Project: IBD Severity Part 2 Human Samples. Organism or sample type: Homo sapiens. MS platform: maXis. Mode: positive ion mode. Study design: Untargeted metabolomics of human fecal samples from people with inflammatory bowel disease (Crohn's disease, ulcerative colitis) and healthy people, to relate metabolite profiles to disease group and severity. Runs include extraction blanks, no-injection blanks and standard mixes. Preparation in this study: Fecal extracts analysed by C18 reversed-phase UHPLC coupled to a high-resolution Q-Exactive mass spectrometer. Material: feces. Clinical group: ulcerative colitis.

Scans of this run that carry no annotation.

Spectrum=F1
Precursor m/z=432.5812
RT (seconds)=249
Product m/z	rel_int %
89.060	74
133.086	100
137.064	16
144.077	68
166.090	31
177.112	71
188.104	20
196.086	17
221.137	18
331.173	15

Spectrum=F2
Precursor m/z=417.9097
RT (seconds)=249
Product m/z	rel_int %
73.029	30
80.056	28
87.044	16
89.060	86
90.063	8
102.068	38
124.081	42
133.087	100
146.095	8
177.113	30

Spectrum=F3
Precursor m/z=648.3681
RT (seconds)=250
Product m/z	rel_int %
89.062	66
133.090	100
144.081	28
166.095	43
177.118	54
188.109	35
210.122	23
645.369	85
645.880	54
646.377	27

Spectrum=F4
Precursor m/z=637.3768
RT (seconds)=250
Product m/z	rel_int %
89.063	63
133.090	100
144.081	81
166.095	77
177.117	69
188.109	57
210.123	31
221.145	20
232.137	26
254.149	12

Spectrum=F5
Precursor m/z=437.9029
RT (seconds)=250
Product m/z	rel_int %
80.057	14
89.063	93
102.070	14
124.085	26
133.090	100
144.081	20
146.096	15
177.117	58
221.146	18
423.233	15

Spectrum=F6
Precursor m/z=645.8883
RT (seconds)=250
Product m/z	rel_int %
87.047	11
89.062	60
124.083	11
133.090	100
146.097	14
155.104	30
177.117	58
199.132	22
221.145	24
644.027	20

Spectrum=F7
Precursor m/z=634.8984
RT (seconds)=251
Product m/z	rel_int %
89.062	69
133.089	100
144.081	79
166.096	92
177.117	65
188.109	51
210.123	36
221.142	17
232.135	18
254.149	16

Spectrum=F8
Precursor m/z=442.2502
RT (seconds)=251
Product m/z	rel_int %
89.063	98
102.070	27
124.084	27
133.089	100
144.081	26
146.099	14
166.094	19
177.117	55
439.917	41
440.252	23

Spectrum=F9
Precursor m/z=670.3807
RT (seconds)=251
Product m/z	rel_int %
89.064	61
133.092	73
144.084	60
166.098	77
177.120	59
188.113	53
210.126	32
667.397	100
667.904	87
668.416	42

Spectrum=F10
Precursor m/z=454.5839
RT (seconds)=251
Product m/z	rel_int %
89.065	4
133.091	7
144.083	8
166.098	3
177.120	7
188.111	4
221.149	3
437.916	3
438.252	3
452.928	100

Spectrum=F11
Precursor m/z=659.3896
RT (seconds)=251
Product m/z	rel_int %
89.063	56
133.092	100
144.083	65
166.098	71
177.120	61
188.112	61
210.126	40
221.148	29
232.140	38
254.153	16

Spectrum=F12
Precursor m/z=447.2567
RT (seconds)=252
Product m/z	rel_int %
89.064	59
102.072	15
133.092	100
137.070	14
144.083	49
166.098	40
177.119	52
188.111	20
210.127	7
221.151	16

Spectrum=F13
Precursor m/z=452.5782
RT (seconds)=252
Product m/z	rel_int %
80.058	18
89.064	88
117.096	15
133.092	100
144.083	55
166.096	17
177.120	66
188.114	20
437.916	27
438.256	20

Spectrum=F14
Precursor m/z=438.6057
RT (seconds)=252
Product m/z	rel_int %
73.032	18
89.064	82
102.072	29
124.087	49
133.092	100
144.083	29
166.098	18
177.120	63
221.149	24
349.202	15

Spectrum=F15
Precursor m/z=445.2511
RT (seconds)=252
Product m/z	rel_int %
73.031	12
80.059	14
89.064	70
102.072	26
124.086	25
133.092	100
144.084	23
166.097	12
177.121	41
221.148	14

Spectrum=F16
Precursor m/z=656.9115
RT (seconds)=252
Product m/z	rel_int %
89.064	56
133.092	100
144.084	56
166.097	65
177.120	71
188.112	48
210.125	33
221.148	22
232.139	23
265.179	11

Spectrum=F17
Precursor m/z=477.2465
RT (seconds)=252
Product m/z	rel_int %
195.068	37
207.064	30
233.082	27
251.093	30
277.106	34
445.243	24
454.934	100
455.272	84
459.924	92
460.253	43

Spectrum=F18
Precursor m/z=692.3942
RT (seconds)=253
Product m/z	rel_int %
133.088	2
166.093	2
177.116	1
188.108	1
210.119	1
232.133	1
689.393	3
689.902	3
690.421	2
692.399	100

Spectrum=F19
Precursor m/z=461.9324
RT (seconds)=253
Product m/z	rel_int %
89.061	85
133.088	100
137.066	21
144.080	74
166.093	66
174.076	14
177.115	85
188.107	37
210.119	20
221.142	26

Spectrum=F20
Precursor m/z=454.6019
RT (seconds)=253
Product m/z	rel_int %
73.029	16
89.061	97
102.069	36
124.083	36
133.088	100
144.080	40
146.097	19
177.116	55
221.142	17
437.242	16

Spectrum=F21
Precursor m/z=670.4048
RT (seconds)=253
Product m/z	rel_int %
89.061	47
102.070	11
124.083	13
131.073	10
133.089	100
146.096	11
155.102	18
177.115	78
199.128	19
221.143	28

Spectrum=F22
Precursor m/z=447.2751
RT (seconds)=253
Product m/z	rel_int %
73.030	19
80.056	21
87.046	5
89.061	78
102.069	42
124.082	25
133.088	100
134.090	6
146.096	8
177.116	29

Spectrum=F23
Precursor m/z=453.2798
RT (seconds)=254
Product m/z	rel_int %
80.056	14
89.061	95
102.069	30
124.083	30
133.088	100
144.081	37
146.097	17
166.092	20
177.115	62
349.188	14

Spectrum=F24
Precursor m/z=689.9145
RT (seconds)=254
Product m/z	rel_int %
89.062	54
124.083	23
133.088	100
155.102	20
166.093	19
177.116	60
210.121	18
221.142	25
232.134	17
689.917	27

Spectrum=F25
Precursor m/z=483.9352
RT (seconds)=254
Product m/z	rel_int %
89.060	2
133.087	2
144.077	2
166.090	1
177.112	1
188.102	1
467.251	1
481.925	33
482.261	22
483.931	100

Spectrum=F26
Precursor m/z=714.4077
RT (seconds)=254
Product m/z	rel_int %
133.086	2
144.077	2
166.090	2
177.112	1
188.103	2
210.116	2
711.392	3
711.908	3
712.422	2
714.401	100

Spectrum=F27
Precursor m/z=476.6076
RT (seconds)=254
Product m/z	rel_int %
89.060	77
133.086	100
137.065	16
144.077	99
166.091	60
177.112	67
188.104	54
210.117	24
221.139	30
232.129	25

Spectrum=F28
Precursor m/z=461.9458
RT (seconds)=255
Product m/z	rel_int %
73.029	16
80.055	21
87.044	15
89.060	72
102.067	47
124.082	38
133.086	100
144.077	9
155.099	12
177.113	36

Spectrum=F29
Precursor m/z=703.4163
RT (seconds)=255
Product m/z	rel_int %
89.060	49
133.086	100
144.077	45
166.090	69
177.113	55
188.103	60
210.116	45
221.139	23
232.130	27
254.144	16

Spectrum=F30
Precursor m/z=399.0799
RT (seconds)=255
Product m/z	rel_int %
119.013	37
139.054	7
147.019	9
165.031	10
169.077	45
183.078	7
223.051	8
317.103	100
318.108	15
381.064	8

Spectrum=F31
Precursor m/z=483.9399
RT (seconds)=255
Product m/z	rel_int %
89.060	69
102.068	18
124.081	18
133.086	78
144.077	32
146.094	14
166.090	21
177.113	41
481.925	100
482.260	66

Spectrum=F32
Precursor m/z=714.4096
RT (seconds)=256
Product m/z	rel_int %
89.060	15
102.068	6
124.081	4
133.086	32
155.100	8
177.112	28
199.125	9
221.139	11
243.150	5
714.401	100

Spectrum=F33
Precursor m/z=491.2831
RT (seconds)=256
Product m/z	rel_int %
89.060	84
133.086	100
137.063	16
144.077	92
166.090	73
177.113	73
188.104	44
210.117	30
221.139	24
232.130	15

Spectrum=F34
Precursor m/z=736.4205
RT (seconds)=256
Product m/z	rel_int %
89.060	1
133.086	3
144.077	1
177.115	1
210.115	1
232.130	1
733.407	3
733.928	4
734.437	3
736.415	100

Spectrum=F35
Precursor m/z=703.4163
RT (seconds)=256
Product m/z	rel_int %
89.060	49
133.087	100
144.079	29
166.090	52
177.112	43
188.104	49
210.115	35
221.139	21
232.130	38
644.010	41

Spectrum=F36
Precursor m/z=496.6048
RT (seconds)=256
Product m/z	rel_int %
89.060	6
133.086	12
144.077	8
166.091	5
177.113	7
188.103	4
210.118	2
221.137	3
482.258	3
496.600	100

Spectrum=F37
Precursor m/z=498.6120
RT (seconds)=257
Product m/z	rel_int %
89.060	9
102.068	2
124.081	2
133.086	10
144.077	5
166.091	4
177.112	7
496.600	31
496.935	22
498.606	100

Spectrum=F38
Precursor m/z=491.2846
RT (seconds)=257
Product m/z	rel_int %
89.060	64
102.068	30
124.081	29
133.086	100
144.078	27
155.099	12
166.090	26
177.113	45
188.103	18
221.138	12

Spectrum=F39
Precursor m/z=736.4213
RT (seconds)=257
Product m/z	rel_int %
89.060	8
133.086	18
144.078	2
155.099	2
177.113	13
199.124	4
221.140	7
733.939	5
734.433	2
736.415	100

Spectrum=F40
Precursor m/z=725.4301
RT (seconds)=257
Product m/z	rel_int %
89.059	60
133.086	100
144.077	57
166.091	73
177.112	63
188.104	81
210.116	45
232.129	28
254.141	27
276.156	15

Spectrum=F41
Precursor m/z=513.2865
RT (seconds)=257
Product m/z	rel_int %
89.060	1
133.085	1
144.077	1
166.090	1
177.114	1
188.104	1
210.115	1
511.276	24
511.611	18
513.282	100

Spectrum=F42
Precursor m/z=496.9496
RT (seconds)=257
Product m/z	rel_int %
80.055	14
89.060	78
102.068	31
124.081	29
133.086	100
144.077	38
146.094	13
166.090	31
177.113	61
188.103	18

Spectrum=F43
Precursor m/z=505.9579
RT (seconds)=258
Product m/z	rel_int %
89.060	60
133.086	100
144.077	90
166.090	61
177.112	56
188.103	56
210.117	32
221.139	24
232.129	22
254.143	15

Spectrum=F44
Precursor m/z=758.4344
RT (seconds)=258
Product m/z	rel_int %
89.059	2
133.085	2
166.091	2
177.113	2
188.105	2
232.131	2
755.423	3
755.947	6
756.450	4
758.428	100

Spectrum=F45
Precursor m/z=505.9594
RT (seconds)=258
Product m/z	rel_int %
89.060	62
102.068	22
124.081	20
133.086	100
144.077	46
166.090	43
177.112	65
188.103	22
210.116	14
221.138	14

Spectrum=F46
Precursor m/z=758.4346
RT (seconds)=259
Product m/z	rel_int %
89.060	4
133.086	10
144.077	2
166.091	2
177.112	7
221.139	3
265.164	2
755.941	6
756.446	4
758.428	100

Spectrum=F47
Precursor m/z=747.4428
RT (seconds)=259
Product m/z	rel_int %
89.060	35
133.086	100
144.077	34
166.090	50
177.113	41
188.103	48
210.116	40
221.138	13
232.130	39
254.144	18

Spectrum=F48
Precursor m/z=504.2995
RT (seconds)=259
Product m/z	rel_int %
80.055	19
89.060	58
102.068	34
124.081	33
133.086	100
144.077	19
146.094	12
155.099	15
166.090	17
177.112	42

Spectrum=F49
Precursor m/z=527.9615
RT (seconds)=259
Product m/z	rel_int %
89.060	1
133.086	1
144.078	1
166.091	1
177.113	1
188.103	1
525.951	20
526.286	14
527.957	100

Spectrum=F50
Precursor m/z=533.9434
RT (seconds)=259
Product m/z	rel_int %
133.085	19
204.071	13
513.282	81
513.614	64
518.603	33
518.939	30
519.269	20
530.800	100
531.304	53
531.805	17

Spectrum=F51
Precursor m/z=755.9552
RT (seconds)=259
Product m/z	rel_int %
89.060	48
124.081	21
133.086	100
155.099	19
175.097	15
177.113	95
199.126	20
221.140	27
243.152	25
265.165	21

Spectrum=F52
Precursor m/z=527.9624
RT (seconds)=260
Product m/z	rel_int %
89.059	2
133.086	3
144.077	2
166.090	2
177.113	2
188.103	1
210.117	1
525.951	21
526.286	15
527.957	100

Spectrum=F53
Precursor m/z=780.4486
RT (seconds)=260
Product m/z	rel_int %
89.059	3
133.086	7
177.112	7
221.139	4
232.129	2
254.145	2
777.430	3
777.961	8
778.456	6
780.441	100

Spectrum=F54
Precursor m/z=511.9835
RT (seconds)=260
Product m/z	rel_int %
80.054	9
89.060	71
102.068	29
124.081	26
133.086	100
144.077	33
146.094	17
166.090	16
177.113	47
221.138	19

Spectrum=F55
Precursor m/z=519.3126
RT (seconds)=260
Product m/z	rel_int %
89.060	53
102.068	28
124.081	32
133.086	100
144.077	24
155.099	17
166.091	19
177.112	45
188.103	14
221.139	12

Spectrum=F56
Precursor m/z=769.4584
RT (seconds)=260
Product m/z	rel_int %
89.060	39
133.086	100
166.088	38
177.113	70
188.104	36
210.116	37
221.139	43
232.131	31
254.143	40
276.155	21

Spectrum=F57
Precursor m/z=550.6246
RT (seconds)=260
Product m/z	rel_int %
133.085	20
527.957	100
528.290	79
528.624	46
528.958	13
533.278	45
533.612	42
533.945	16
547.963	10
548.294	11

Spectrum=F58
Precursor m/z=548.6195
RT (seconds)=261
Product m/z	rel_int %
89.060	11
133.087	10
166.090	16
527.955	100
528.292	76
528.625	22
528.961	10
533.279	52
533.613	44
533.948	18

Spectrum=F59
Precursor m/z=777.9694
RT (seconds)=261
Product m/z	rel_int %
89.060	42
133.085	100
155.099	16
177.113	95
199.126	39
221.139	62
243.153	15
265.164	15
775.319	43
776.324	19

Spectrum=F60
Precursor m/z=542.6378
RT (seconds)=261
Product m/z	rel_int %
89.060	3
133.086	3
144.078	2
166.090	2
177.113	2
188.103	1
232.130	1
540.627	18
540.961	13
542.632	100

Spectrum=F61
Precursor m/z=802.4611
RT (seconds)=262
Product m/z	rel_int %
89.060	8
133.086	16
177.113	12
210.115	4
221.139	5
265.164	4
799.440	4
799.971	9
800.479	8
802.453	100

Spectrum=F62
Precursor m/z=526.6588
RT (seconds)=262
Product m/z	rel_int %
89.060	57
102.068	21
124.081	33
133.086	100
144.077	48
146.094	16
166.090	30
177.113	54
188.103	13
221.139	23

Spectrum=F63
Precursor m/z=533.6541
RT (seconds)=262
Product m/z	rel_int %
80.055	14
89.060	65
102.068	34
124.081	30
133.086	100
144.077	24
155.099	19
166.090	17
177.113	52
221.138	13

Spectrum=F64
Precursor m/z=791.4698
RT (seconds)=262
Product m/z	rel_int %
89.059	21
133.086	100
166.090	27
177.114	72
188.102	25
210.118	52
221.136	24
232.128	42
254.144	52
309.195	30

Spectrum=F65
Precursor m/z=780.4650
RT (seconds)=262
Product m/z	rel_int %
89.061	14
124.082	18
133.087	100
155.099	39
157.084	17
177.113	83
199.126	27
221.137	61
243.150	18
600.285	15

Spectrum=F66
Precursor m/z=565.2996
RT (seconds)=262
Product m/z	rel_int %
133.086	18
166.090	13
177.113	13
542.632	100
542.967	76
543.301	32
547.951	38
548.286	30
548.623	19
562.632	17

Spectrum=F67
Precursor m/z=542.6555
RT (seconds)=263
Product m/z	rel_int %
89.060	61
102.068	24
124.081	30
133.086	100
144.077	41
166.090	34
177.112	60
188.104	21
221.138	18
540.627	19

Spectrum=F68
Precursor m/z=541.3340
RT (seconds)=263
Product m/z	rel_int %
89.060	57
102.067	19
124.081	34
133.086	100
144.078	43
146.094	15
166.091	30
177.112	60
188.103	17
221.138	18

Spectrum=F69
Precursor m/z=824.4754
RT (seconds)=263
Product m/z	rel_int %
89.059	8
133.087	22
155.100	5
177.112	18
188.102	4
221.138	11
265.165	7
821.990	12
822.485	8
824.468	100

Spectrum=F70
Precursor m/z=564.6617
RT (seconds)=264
Product m/z	rel_int %
89.060	56
102.068	17
124.081	20
133.086	100
144.077	43
166.090	42
177.113	52
188.104	36
210.117	19
232.130	18

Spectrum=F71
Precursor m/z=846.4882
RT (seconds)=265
Product m/z	rel_int %
89.060	10
133.086	18
177.113	18
199.124	3
221.138	9
353.223	3
843.469	4
843.998	7
844.495	7
846.481	100

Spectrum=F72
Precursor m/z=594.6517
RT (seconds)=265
Product m/z	rel_int %
571.980	100
572.318	88
572.652	46
572.985	17
577.304	68
577.640	56
577.975	32
591.984	32
592.317	34
592.654	29

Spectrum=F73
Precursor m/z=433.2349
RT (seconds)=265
Product m/z	rel_int %
89.060	72
133.088	100
137.064	44
144.076	44
166.089	46
174.075	36
177.112	39
196.086	36
221.138	32
433.230	64

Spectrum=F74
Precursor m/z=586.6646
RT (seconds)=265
Product m/z	rel_int %
89.060	3
133.086	7
144.077	3
166.091	3
177.113	4
188.103	2
210.117	1
584.653	12
584.987	9
586.659	100

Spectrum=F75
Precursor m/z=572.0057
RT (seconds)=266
Product m/z	rel_int %
89.060	61
102.068	21
124.081	25
133.086	100
144.077	46
146.094	19
166.090	38
177.113	63
188.103	27
221.138	18

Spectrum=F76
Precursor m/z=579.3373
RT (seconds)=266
Product m/z	rel_int %
89.060	48
102.068	20
124.081	23
133.086	100
144.077	31
155.099	19
166.090	31
177.113	53
188.103	22
210.117	15

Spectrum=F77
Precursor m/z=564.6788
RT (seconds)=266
Product m/z	rel_int %
80.055	12
89.060	46
102.068	32
124.081	33
133.086	100
146.094	20
155.100	22
177.113	44
199.126	9
221.139	11

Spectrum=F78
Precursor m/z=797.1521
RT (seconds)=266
Product m/z	rel_int %
381.066	20
382.069	4
399.076	100
400.079	23
401.076	7

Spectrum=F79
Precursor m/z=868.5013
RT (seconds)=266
Product m/z	rel_int %
133.086	15
177.113	12
199.126	4
221.138	7
265.163	4
399.073	4
865.480	3
866.010	5
866.513	6
868.493	100

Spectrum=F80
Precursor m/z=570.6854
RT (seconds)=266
Product m/z	rel_int %
89.060	64
102.068	32
124.081	26
133.086	100
144.077	44
146.095	16
166.090	40
177.112	57
188.103	28
221.139	23

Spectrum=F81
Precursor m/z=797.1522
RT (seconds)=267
Product m/z	rel_int %
381.066	18
382.069	4
399.076	100
400.079	22
401.075	6

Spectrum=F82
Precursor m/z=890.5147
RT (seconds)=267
Product m/z	rel_int %
89.060	4
133.087	9
177.113	12
199.127	3
221.139	6
265.163	5
399.075	13
888.027	9
888.516	7
890.506	100

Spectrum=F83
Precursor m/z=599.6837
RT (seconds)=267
Product m/z	rel_int %
89.060	56
102.068	22
124.081	23
133.086	100
144.077	46
155.100	17
166.090	43
177.113	61
188.103	29
221.138	22

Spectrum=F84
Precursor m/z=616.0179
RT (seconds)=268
Product m/z	rel_int %
89.059	57
133.085	100
144.076	42
166.089	43
177.111	48
188.102	26
210.115	20
221.137	20
613.997	75
614.334	72

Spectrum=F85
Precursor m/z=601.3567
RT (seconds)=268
Product m/z	rel_int %
89.059	54
102.066	21
124.080	22
133.085	100
144.076	38
146.093	18
166.089	37
177.111	55
188.101	27
221.137	19

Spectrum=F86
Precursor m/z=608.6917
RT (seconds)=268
Product m/z	rel_int %
89.059	51
102.067	22
124.080	26
133.085	100
144.076	20
146.092	16
155.098	22
166.089	20
177.111	53
221.136	17

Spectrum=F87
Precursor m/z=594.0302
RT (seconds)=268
Product m/z	rel_int %
80.054	11
89.059	52
102.067	27
124.080	32
133.085	100
146.093	21
155.098	23
177.111	56
199.124	15
221.137	17

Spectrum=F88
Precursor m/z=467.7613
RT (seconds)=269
Product m/z	rel_int %
89.059	74
102.067	23
124.080	30
133.085	100
137.062	20
144.076	47
166.089	28
177.110	59
221.138	17
466.246	53

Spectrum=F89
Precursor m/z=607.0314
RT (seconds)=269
Product m/z	rel_int %
80.054	11
89.059	51
102.067	26
124.080	30
133.085	100
146.093	15
155.098	21
166.088	10
177.111	46
221.136	13

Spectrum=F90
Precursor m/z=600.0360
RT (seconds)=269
Product m/z	rel_int %
89.059	61
102.067	25
124.080	25
133.085	100
144.076	28
155.099	12
166.089	35
177.111	44
188.101	20
221.138	13

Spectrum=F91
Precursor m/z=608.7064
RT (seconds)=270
Product m/z	rel_int %
80.052	12
87.041	10
89.057	47
102.065	28
124.077	31
133.082	100
146.089	18
155.094	23
177.107	52
221.132	15

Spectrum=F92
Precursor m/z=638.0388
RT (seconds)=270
Product m/z	rel_int %
89.057	62
133.082	100
144.073	64
166.085	74
177.107	64
188.097	70
210.110	50
221.131	20
232.122	40
254.135	26

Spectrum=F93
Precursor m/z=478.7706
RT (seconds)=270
Product m/z	rel_int %
89.057	74
102.065	31
124.077	35
133.082	100
144.073	47
146.089	18
166.085	34
177.107	53
188.098	19
477.241	50

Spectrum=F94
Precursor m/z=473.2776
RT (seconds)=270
Product m/z	rel_int %
80.052	15
89.057	66
102.064	41
124.077	41
133.082	100
144.073	27
146.090	13
166.084	14
177.107	45
393.198	13

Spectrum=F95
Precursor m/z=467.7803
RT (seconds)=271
Product m/z	rel_int %
73.026	24
80.052	30
87.041	11
89.057	98
102.065	53
124.077	40
133.082	100
134.087	6
146.089	13
177.107	34

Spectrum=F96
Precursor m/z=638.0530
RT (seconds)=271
Product m/z	rel_int %
89.056	44
102.063	20
124.075	28
133.079	100
146.087	18
155.091	26
166.082	14
177.104	60
188.094	13
221.127	22

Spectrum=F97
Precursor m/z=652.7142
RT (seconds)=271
Product m/z	rel_int %
89.055	61
133.079	100
144.070	54
166.082	62
177.104	66
188.094	52
210.106	44
221.126	23
232.118	32
254.130	29

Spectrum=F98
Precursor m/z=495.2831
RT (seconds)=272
Product m/z	rel_int %
80.051	16
89.055	70
102.062	27
124.074	28
133.079	100
144.070	39
166.081	37
177.103	54
188.093	23
221.126	18

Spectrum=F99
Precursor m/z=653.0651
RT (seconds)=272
Product m/z	rel_int %
89.056	48
102.063	20
124.075	27
133.080	100
146.087	14
155.092	24
166.082	12
177.104	58
199.116	13
221.128	20

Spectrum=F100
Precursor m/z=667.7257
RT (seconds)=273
Product m/z	rel_int %
89.056	48
124.075	24
133.080	100
144.071	22
155.092	23
166.083	27
177.105	68
188.095	20
210.107	17
221.128	29
